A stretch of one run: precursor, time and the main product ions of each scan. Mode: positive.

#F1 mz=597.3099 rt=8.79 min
# major
438.4761,410.9293,340.2461,339.2413,331.1299,296.1963,295.1949,219.1729
# moderate
475.2572,248.0747,163.0958,127.0888,123.8916,101.9879

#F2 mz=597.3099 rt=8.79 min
# major
579.3128,578.3937,565.4261,564.4190,537.2963,536.4260
# moderate
580.3741,539.3019,509.2194,467.2151,387.2136,341.1336,295.1191,219.1753

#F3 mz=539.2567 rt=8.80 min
# major
483.2211,231.0638,159.0599
# moderate
253.1085,175.0332
# minor
521.4104,483.8366,287.0849,145.1250,144.0862,141.1184,131.0690,115.1294

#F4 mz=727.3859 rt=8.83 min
# major
669.3484,447.3858
# moderate
719.3284,710.3853,698.4451,683.2246,679.3643,642.3284,573.4785,471.1135,470.3544,455.3590,419.2372,316.9582

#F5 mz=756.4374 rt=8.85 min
# major
671.3359,669.3320
# moderate
748.0038,739.3615,737.6225,721.4835,713.5455,700.2737,699.3650,698.4180,697.3190,696.2513,670.4279,613.2722

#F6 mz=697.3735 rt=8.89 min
# major
655.3168,599.2545,543.1898
# moderate
614.4184,487.1284,418.1945,369.1827,357.1479,343.1306,313.1189,310.2823,309.2790
# minor
658.0168,301.2125

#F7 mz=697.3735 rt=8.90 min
# major
655.3342
# moderate
680.5760,679.6685,678.8966,667.2724,641.2906,639.4102,638.5389,637.3837,612.2592
# minor
621.4574,615.2209,599.4085,567.2966

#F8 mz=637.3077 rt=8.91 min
# major
581.2398,525.1786
# moderate
393.0872,353.1883,337.0246
# minor
525.2476,469.1172,297.1258,295.1103,241.0630,239.0471,165.0316,147.1173

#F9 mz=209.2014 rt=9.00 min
# major
191.2109,149.1031
# moderate
192.2063,167.1201,163.2108,153.1667,152.1969,151.0503,139.1493,135.1274,124.0962,121.1265,113.1515
# minor
133.0327

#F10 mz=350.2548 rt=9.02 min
# major
218.1216,171.0920
# moderate
332.1992,144.1399,143.1117
# minor
333.2116,315.2857,290.2180,287.2805,201.1061,189.2158,159.0417,115.0480,99.0826

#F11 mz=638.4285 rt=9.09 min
# major
582.2924,354.1917,353.1882
# moderate
582.2142,581.2880,526.2324,526.1674
# minor
581.2100,525.2289,393.0880,298.1286,297.1255,241.0624,165.0313

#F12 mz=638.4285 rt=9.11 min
# major
582.2685
# moderate
581.4431,354.1728
# minor
583.2727,526.1729,525.1985,353.1700

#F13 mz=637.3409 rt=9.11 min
# major
637.3445,581.2894,353.1887
# moderate
581.2189,525.2298
# minor
582.2936,581.0850,525.1650,393.0879,354.1912,297.1259,241.0634,229.0994,165.0316

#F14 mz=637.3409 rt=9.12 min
# major
581.3160
# moderate
525.2736,353.2514
# minor
582.0236

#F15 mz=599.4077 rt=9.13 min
# major
221.1813,220.1781,219.1748
# moderate
543.1957
# minor
581.4565,353.1758,274.8091,209.0849,190.1961,182.8713,133.0864,96.9738

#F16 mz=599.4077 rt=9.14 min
# major
582.4042,221.1735,220.1933,219.1945
# moderate
581.5721,580.6637,526.3157
# minor
543.3268,539.2712,525.3792,524.5186,469.2297,204.2133,203.1757

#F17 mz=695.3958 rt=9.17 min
# major
695.3958,637.3431
# moderate
581.2797,353.1880

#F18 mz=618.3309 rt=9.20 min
# major
600.4029,562.1861,560.2363
# moderate
601.4658,583.2224,582.2304,574.4737,558.3773,533.2156,506.2469,400.1099,339.2325,338.2008,336.2836

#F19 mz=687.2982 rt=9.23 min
# major
631.2370,575.1743,387.1499
# moderate
687.3000,519.1113,331.0869,198.9927
# minor
275.0244,245.0944,239.0473,189.1644,189.0317,147.1171

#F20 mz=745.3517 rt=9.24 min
# major
728.5521,727.5517,702.5269,701.6224,685.3786
# moderate
726.7933,713.4919,689.3163,687.3973,671.5161,660.2318,657.2718,645.2581
# minor
461.4472

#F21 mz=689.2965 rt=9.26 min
# major
633.2349,577.1716,389.1469
# moderate
689.2980,632.2400,576.1776,521.1088,388.1532,387.1498,333.0840,332.0902,331.0866,200.9896,198.9926

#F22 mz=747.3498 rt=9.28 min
# major
730.5068,729.6511
# moderate
731.5722,704.6669,689.4534,688.3727,687.4556,686.6166,649.3068,631.4509,618.3981,597.7707,576.3214,547.3464

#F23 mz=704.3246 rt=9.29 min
# major
687.3648
# moderate
686.7540,545.3088
# minor
695.3854,677.3306,669.4511,657.3499,646.4644,645.4396,631.3719,619.2266,601.3346,575.3452,544.2753

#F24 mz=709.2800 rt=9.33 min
# major
709.2809
# moderate
651.3220
# minor
659.2908,463.1656

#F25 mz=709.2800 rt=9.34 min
# major
651.3765
# moderate
659.3763,652.3809

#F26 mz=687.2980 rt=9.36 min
# major
631.2366,575.1739,387.1497
# moderate
687.2995,519.1113,331.0866,198.9926
# minor
275.0239,245.0942,239.0469,189.1642,189.0322,147.1172

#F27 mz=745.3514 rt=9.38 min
# major
728.4796,727.4088,685.4263
# moderate
702.6629,701.5992,687.4993,686.5711,671.4116,660.3132,659.2952,615.4137,613.4517,571.4921,353.3936

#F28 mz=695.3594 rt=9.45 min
# major
695.3638
# moderate
677.4801,637.2798,635.2859,184.1031
# minor
686.8692,676.8510,651.3336,639.2880,621.3892,619.4517,607.4828,565.4139,509.2880

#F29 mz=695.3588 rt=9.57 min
# major
677.5481,637.4262,635.3143,339.0886,184.0457
# moderate
621.5783,610.1900,591.6831,565.3094,545.2368,538.0400,361.3543,325.1112,185.1171

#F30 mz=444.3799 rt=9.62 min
# major
427.2665,342.2907
# moderate
426.2864,415.1867,412.0867,409.2408,387.1190,386.0100,385.1624,384.1412,356.1975,339.1853,286.3284,257.2905

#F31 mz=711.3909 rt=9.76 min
# major
653.3664
# moderate
711.3829,652.5744,369.1945
# minor
703.1172,693.3170,654.0414,651.3633,626.1938,597.2682,466.2122,447.2047

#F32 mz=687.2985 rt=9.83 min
# major
631.2372,575.1745,387.1501
# moderate
687.3002,519.1116,331.0869,198.9928
# minor
632.2524,275.0242,245.0947,239.0474,189.1644,147.1172

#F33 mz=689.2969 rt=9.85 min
# major
633.2351,577.1720,389.1474
# moderate
689.2992,632.2405,576.1776,521.1093,388.1536,387.1503,333.0844,332.0904,200.9897,198.9928
# minor
331.0871

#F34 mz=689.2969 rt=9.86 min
# major
633.2709,632.6125
# moderate
631.7692,577.2268
# minor
633.9894,576.2461,389.2073,388.2753

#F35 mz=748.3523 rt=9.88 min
# major
689.2980,634.2377,633.2349
# moderate
690.2971,688.3024,638.8083,632.2346,578.1691,577.1743,576.1705,575.1650,389.1469,190.1733,133.0862

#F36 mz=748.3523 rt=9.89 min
# major
689.3683
# moderate
690.3728,688.3980
# minor
739.6837,739.0612,687.3674

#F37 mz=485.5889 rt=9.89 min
# major
467.3345,453.6743,427.3773,425.4577,185.2114

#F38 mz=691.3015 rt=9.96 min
# major
635.2402,634.2379,579.1775,578.1747,390.1504,389.1470
# moderate
691.3040,633.2343,577.1716,522.1124,391.1531,334.0873,333.0839,200.9896

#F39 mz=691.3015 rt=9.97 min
# major
635.1939,634.3603
# moderate
633.5508
# minor
691.2964,579.2525,578.1754,577.1624,390.1765,389.2000

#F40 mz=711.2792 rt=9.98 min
# major
711.2797,710.2844
# minor
711.6546,711.6026,711.5401,711.4941,711.0862,711.0257,710.9696,710.5386,710.0829,710.0242,709.9689,709.9092

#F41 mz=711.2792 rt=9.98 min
# major
561.4650

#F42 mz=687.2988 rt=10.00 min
# major
631.2370,575.1744,387.1500
# moderate
687.3002,519.1115,331.0869,198.9928
# minor
275.0246,245.0952,239.0475,189.1641,147.1173

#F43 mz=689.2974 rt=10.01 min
# major
633.2350,577.1718,389.1469
# moderate
689.2986,632.2401,576.1769,575.1743,521.1091,388.1531,387.1497,333.0839,332.0901,200.9895,198.9927

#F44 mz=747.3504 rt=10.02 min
# major
689.3475,688.3325
# moderate
729.6037,687.4055
# minor
739.5573,702.9619,697.5219,662.2842,613.0242,547.3515,487.3640,403.3560,295.1822

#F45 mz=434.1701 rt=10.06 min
# major
417.0398,385.1344
# moderate
237.0807
# minor
415.6626,385.8383,383.8116

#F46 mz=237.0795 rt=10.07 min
# major
219.1646
# moderate
220.0902,201.1964,195.1700,191.1804,179.1997,177.1977,159.1524,149.1705,109.1389,104.1354
# minor
196.1161,123.1240,105.1434

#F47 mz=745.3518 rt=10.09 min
# major
727.4545,687.3243
# moderate
728.5960,686.6702,685.2633
# minor
709.8361,701.3037,688.3889,661.0024,660.1464,615.5090,526.5382,503.2465,357.3406

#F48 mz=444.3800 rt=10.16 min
# major
427.2962,426.2426,409.1516,341.0336
# moderate
408.1724,400.7067,388.2554,387.1793,385.0644,384.3839,362.6795,359.0485,325.3678,282.1475

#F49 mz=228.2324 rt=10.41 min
# major
228.2288,211.1849,193.1610
# moderate
210.2355,170.1878
# minor
182.1968,171.1992,155.1864,153.8985,141.9621,141.1100,133.0385,111.0449,109.0929

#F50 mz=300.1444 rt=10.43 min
# major
283.2275,282.1186
# moderate
244.2197,242.0893,241.1325,240.1364,168.0486
# minor
272.2564,259.0434,258.1862,247.2169,212.0569,200.1301,148.1276

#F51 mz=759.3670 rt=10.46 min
# major
701.3146,645.2495
# moderate
647.3366,617.2112,589.1857,579.2054,541.2987,505.2315,407.2589,387.1502,220.1809,219.1744,165.9012
# minor
375.2210

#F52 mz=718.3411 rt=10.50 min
# major
701.3884
# moderate
700.5755,645.3427,644.3043
# minor
702.0179,699.8314,589.2943,533.2740,532.2651,411.2424,192.1507,191.0886

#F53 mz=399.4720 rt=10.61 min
# major
299.1693
# moderate
382.1455,381.2328,363.2853,353.4319,339.1053,311.2560,267.1599,255.0918,199.1463
# minor
343.4038,325.1846,269.1900,225.0868

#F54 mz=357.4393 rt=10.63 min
# major
339.2181,297.2362,283.1985

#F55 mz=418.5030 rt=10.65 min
# major
376.4564
# moderate
377.4599,357.4408
# minor
375.4526,358.3556,358.3372,117.0771,116.0529,98.9753

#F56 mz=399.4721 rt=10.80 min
# major
311.2411,299.0979
# moderate
382.2665,381.1715,358.4076,343.2170,339.2574,267.0966,255.2425,199.0321,189.0344
# minor
341.2728,269.1123,195.0773

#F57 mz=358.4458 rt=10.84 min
# major
269.2482,130.1229
# minor
356.3611,351.2573,350.2468,285.8835,229.9725,223.7613,169.0871,123.0824,116.0533

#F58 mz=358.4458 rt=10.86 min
# major
341.1990
# moderate
340.3274,323.2712,315.2322,313.2741,301.0108,299.1453,270.2498,269.3121,197.1700,130.0745
# minor
314.2190,298.2642,271.0742

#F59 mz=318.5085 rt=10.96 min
# major
111.1472,95.1207
# moderate
268.1724,136.1397,125.1053
# minor
301.3245,299.3543,274.7487,202.1488,152.1810,141.1814,80.0729

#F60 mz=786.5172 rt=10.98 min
# major
769.5992,768.4354,728.3530,727.5301,726.4166,701.3110,533.2196,468.2385
# moderate
766.3469,742.1482,636.3553,568.4125,467.1233,408.1014

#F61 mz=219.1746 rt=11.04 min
# major
203.1316,201.1378,191.1396,177.1789,159.1562
# moderate
202.2077,178.0414,176.0935,175.2172,173.1099,163.1300,161.1568,121.1150,109.1480

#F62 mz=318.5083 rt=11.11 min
# major
301.3056,207.2186,203.2515,156.9065,127.1492,124.0783
# moderate
300.2635,278.7591,277.3275,169.1404,154.2014,153.0419,144.1665,134.1622

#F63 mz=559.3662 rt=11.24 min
# major
542.3645,541.4664,503.1996,501.2184
# moderate
550.5969,540.4742,524.2997,523.5378,515.2640,499.4253,429.2349,397.3815,371.2438,297.2634

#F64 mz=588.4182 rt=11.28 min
# major
571.3158,570.2993,526.9042,501.3040
# moderate
557.9006,529.7505,528.1017,525.2220,503.2891,488.1936,399.2840,343.2090,341.4057,305.0707

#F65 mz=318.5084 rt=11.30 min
# major
301.2473,300.3315,233.1436,169.1363,157.0506,114.9687,112.1359,108.1234
# moderate
274.2892,258.2989,250.2113,154.1732,101.1019,99.0957

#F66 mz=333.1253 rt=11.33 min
# major
277.0675
# minor
316.0867,315.2849,277.9776

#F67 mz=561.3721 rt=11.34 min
# major
543.3950,504.2496,502.3262,501.3015
# moderate
544.3369,542.7360,525.3975,505.2575,503.3864,476.0597,463.3166,445.2466,431.2113,361.3136

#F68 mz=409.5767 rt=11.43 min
# major
109.1327
# moderate
391.3869,348.6773,108.1146
# minor
378.3003,351.1679,138.1398

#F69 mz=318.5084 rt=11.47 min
# major
301.3149,260.2779,258.2274,157.1594
# moderate
315.6917,290.2194,275.1662,258.9412,233.0320,203.1587,197.1143,97.0326,93.0779,77.0624

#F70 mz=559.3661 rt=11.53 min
# major
503.2135
# moderate
484.1931,447.2120,447.1544,427.2297,181.0840,133.0865,123.0421
# minor
540.3819,414.0587,341.7535,319.2618,313.1635,185.0845

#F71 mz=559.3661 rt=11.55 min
# major
542.4421,541.5024,523.3757,503.2516,499.2828
# moderate
540.7597,524.2015,515.3410,501.3839,500.6067,474.8701,471.2523,447.2605,429.2714

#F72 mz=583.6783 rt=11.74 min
# major
566.4030,565.3040,547.2597,525.3612,524.2605,523.2008,219.1166
# moderate
527.1738,498.9027,495.3188,493.5464,455.2884,453.3060,383.2253

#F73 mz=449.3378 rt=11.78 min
# major
449.3348,431.3895
# moderate
432.1920,417.2902,414.3549,393.2104,391.2530,389.2482,364.4084,335.3489,303.1791,291.1660,290.2571,169.1327

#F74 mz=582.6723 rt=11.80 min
# major
565.3596,564.4005,526.2164,524.4844,523.3054,522.4615,497.0610
# moderate
547.3148,546.3395,539.0176,527.4185,525.2642,495.3405,452.2459

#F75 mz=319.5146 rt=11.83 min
# major
301.3066
# moderate
263.2749,235.2508,221.2362,219.2544,207.2220,205.2554,151.1281,149.1291,137.1302,123.1002,109.1239,81.0986
# minor
165.1032

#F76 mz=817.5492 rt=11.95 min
# major
632.3041,576.2721
# moderate
688.3386,219.1558
# minor
800.6394,799.6188,689.0029,687.2598,670.3898,633.3315,630.5023,614.2570,575.5724,217.1375

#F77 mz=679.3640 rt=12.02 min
# major
662.5028,661.5185
# moderate
671.4299,663.1319,635.3030,619.4430,605.6371,535.1953,473.2549,401.1853,377.2984,361.1982,322.1964,241.1230

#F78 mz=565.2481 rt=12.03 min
# major
509.1913
# moderate
453.1171,335.1749,279.0969,271.1753
# minor
510.1445,243.1891,241.1967,215.1422,159.0841

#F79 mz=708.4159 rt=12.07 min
# major
691.5422,690.5298,664.7660,650.3731,621.4794
# moderate
672.4902,622.5442,619.6240,612.5517,588.2734,541.2057,408.2506,407.2391,334.1001

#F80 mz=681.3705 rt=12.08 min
# major
673.0919,622.3359,621.2466
# moderate
664.4902,663.4008,662.5516,645.4011,639.3752,636.8021,623.4005,596.1943,551.4352,467.0176,399.8902

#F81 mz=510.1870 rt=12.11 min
# major
510.1892,454.1266,239.0762,238.0801,237.0798,224.0556,223.0524
# moderate
453.1241,398.0645,298.1282,280.1181,279.1155
# minor
397.0603,241.0624

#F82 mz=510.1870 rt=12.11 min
# major
461.1382,454.1186
# moderate
510.1868,460.3041,453.1783,239.0998,238.1123,237.0564
# minor
493.3286,313.1113,280.1731,279.0753,224.1261,223.1549

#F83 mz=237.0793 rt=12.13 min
# major
219.1454
# moderate
220.2389,209.0807,205.1097,195.1835,191.2454,181.2147,177.1960,175.1033,153.1274,152.1920,137.0008,109.1335,105.1439

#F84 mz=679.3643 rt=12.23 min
# major
662.4857,661.3510
# moderate
644.3822,643.2673,635.2740,621.3560,619.4333,618.6110,617.2400,594.0891,591.3188,309.0063,291.1490
# minor
597.2342

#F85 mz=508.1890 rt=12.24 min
# major
459.1686,237.0903
# moderate
491.3472,490.3897,458.5049
# minor
499.5819,489.7123,464.1333,460.0429,450.3289,448.3345,423.0956,371.1507,311.0996

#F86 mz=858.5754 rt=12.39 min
# major
840.5139,822.3262,814.6673,813.9913,798.3542,774.1009,773.0647
# moderate
802.4489,776.2945,756.9142,728.5914,715.1392,708.1793,507.4634

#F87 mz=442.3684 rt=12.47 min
# major
425.2069,424.2588,383.2393,382.3636,369.0811,357.1805,313.1527
# moderate
433.7412,407.1705,397.3240,385.2361,384.2960,367.8781,312.1115

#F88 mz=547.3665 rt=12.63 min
# major
530.3751,529.3325
# moderate
513.4922,511.2561,503.2238,489.3952,488.6818,487.3028,462.1373,459.3465,415.4083,401.2446,340.9912,210.2339

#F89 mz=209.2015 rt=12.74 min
# major
191.1626,167.0671,148.9951
# moderate
192.1787,181.1936,173.0954,163.1329,153.1588,152.1202,151.1631,139.1759,135.0767
# minor
177.1879,127.0838

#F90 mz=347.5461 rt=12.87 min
# major
291.1093
# moderate
330.1638,329.2042,292.0578,235.0462
# minor
311.2405,305.2999,290.2510,289.0525,288.0642,286.9287,285.2358,263.0614,262.2777

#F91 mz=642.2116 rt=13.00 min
# major
355.0705,237.0802
# moderate
606.2528,567.2825,443.9157,384.0222,364.8890,341.0207,339.9536,285.0109,281.0519,266.9979,231.0653,223.0654

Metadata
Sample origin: Homo sapiens
Instrument: LTQ Velos ETD
Method: lipidomics LC-MS/MS positive mode
Clinical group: reference population (no known metabolic disease)
Material: cerebrospinal fluid
Title: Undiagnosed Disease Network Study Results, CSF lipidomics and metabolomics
